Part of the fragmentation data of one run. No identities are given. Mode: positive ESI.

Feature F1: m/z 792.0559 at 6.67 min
strong (>30%): 184.074
medium (5-30%): 478.331 504.333 505.345 606.541 651.528

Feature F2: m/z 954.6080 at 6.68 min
strong (>30%): 760.583
medium (5-30%): 184.074 954.611

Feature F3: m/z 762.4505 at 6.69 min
strong (>30%): 184.073
medium (5-30%): 185.076 186.077
weak (<5%): 125.000 760.174

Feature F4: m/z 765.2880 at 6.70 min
strong (>30%): 579.533 580.539
medium (5-30%): 184.070 185.076 186.075 763.595
weak (<5%): 184.078 579.505

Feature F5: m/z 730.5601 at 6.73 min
strong (>30%): 589.518 730.565
medium (5-30%): 184.074
weak (<5%): 263.234 306.274 337.272 407.259 490.320 589.914

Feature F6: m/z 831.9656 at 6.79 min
strong (>30%): 184.072 648.565 772.573 786.583 810.589
medium (5-30%): 181.045 185.073 509.365 772.524 772.545

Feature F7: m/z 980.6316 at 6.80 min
strong (>30%): 786.599
medium (5-30%): 184.074 980.626
weak (<5%): 834.601

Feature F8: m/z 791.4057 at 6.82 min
strong (>30%): 184.075 185.079
medium (5-30%): 86.098 186.076 186.085 187.082 606.548 787.583

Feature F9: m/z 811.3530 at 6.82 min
strong (>30%): 184.074
medium (5-30%): 125.001 185.077
weak (<5%): 86.099 808.033 809.031

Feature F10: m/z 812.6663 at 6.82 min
strong (>30%): 184.074 185.077
medium (5-30%): 125.001 186.078 810.029
weak (<5%): 86.099

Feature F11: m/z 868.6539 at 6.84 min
strong (>30%): 810.598
medium (5-30%): 184.074 868.658
weak (<5%): 502.330

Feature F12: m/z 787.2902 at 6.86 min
strong (>30%): 184.074
medium (5-30%): 125.000
weak (<5%): 86.098 185.076 524.371 784.105 785.107

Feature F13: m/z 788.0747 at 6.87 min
strong (>30%): 184.074
medium (5-30%): 125.000 185.076
weak (<5%): 86.098 785.103

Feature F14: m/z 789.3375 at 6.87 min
strong (>30%): 184.073 185.076
medium (5-30%): 125.000 186.077
weak (<5%): 86.098 786.082 786.136 787.603 787.630

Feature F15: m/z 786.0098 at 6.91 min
strong (>30%): 184.074
weak (<5%): 86.099 125.001 185.077 783.162 784.103

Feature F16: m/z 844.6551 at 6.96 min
strong (>30%): 786.599
medium (5-30%): 184.074
weak (<5%): 784.510

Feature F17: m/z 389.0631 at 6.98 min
strong (>30%): 116.969 195.037
medium (5-30%): 134.980 371.056
weak (<5%): 114.952 152.989 153.000 311.003 329.007 371.082 389.060

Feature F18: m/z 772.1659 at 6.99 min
strong (>30%): 184.073 341.305 627.535
medium (5-30%): 630.541
weak (<5%): 125.002 203.181 330.269 395.315 603.539 627.568 628.531 629.532 629.550

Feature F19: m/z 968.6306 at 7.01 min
strong (>30%): 774.601 968.622
medium (5-30%): 184.073
weak (<5%): 774.547 774.659 878.527

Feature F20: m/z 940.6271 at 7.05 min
strong (>30%): 746.605
medium (5-30%): 184.073 940.632
weak (<5%): 843.595 858.600 880.569

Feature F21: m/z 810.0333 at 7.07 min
strong (>30%): 184.074
medium (5-30%): 185.080
weak (<5%): 86.098 125.001 146.981 186.203 626.512 746.601 750.516 791.648

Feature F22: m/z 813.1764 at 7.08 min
strong (>30%): 184.074
medium (5-30%): 125.001
weak (<5%): 86.099 185.077 524.371 810.034

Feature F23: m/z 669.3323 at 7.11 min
strong (>30%): 264.268 669.334
medium (5-30%): 252.267 282.280
weak (<5%): 295.301 340.004 516.513

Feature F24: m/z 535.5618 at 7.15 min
strong (>30%): 264.269 265.272
medium (5-30%): 252.269 253.272 282.280 283.282 505.516 517.515
weak (<5%): 82.067 270.277 533.827

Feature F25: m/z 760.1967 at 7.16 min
strong (>30%): 184.073
weak (<5%): 86.099 125.000 185.076 741.629 742.628 757.235

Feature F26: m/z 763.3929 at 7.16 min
strong (>30%): 184.074
medium (5-30%): 185.077
weak (<5%): 86.097 125.001 492.331 510.359 761.158 761.200

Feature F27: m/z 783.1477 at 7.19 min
strong (>30%): 184.074 385.272 599.569 723.542

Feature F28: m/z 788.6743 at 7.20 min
strong (>30%): 184.074
medium (5-30%): 125.001 786.118
weak (<5%): 86.099 185.076 524.370

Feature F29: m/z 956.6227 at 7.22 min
strong (>30%): 762.598
medium (5-30%): 184.073 956.629
weak (<5%): 762.508 766.840

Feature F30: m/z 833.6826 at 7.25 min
strong (>30%): 650.583 774.574
medium (5-30%): 184.075
weak (<5%): 146.982 610.592 831.005

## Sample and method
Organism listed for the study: Homo sapiens/Rattus norvegicus
Method: QTOF positive mode
Title: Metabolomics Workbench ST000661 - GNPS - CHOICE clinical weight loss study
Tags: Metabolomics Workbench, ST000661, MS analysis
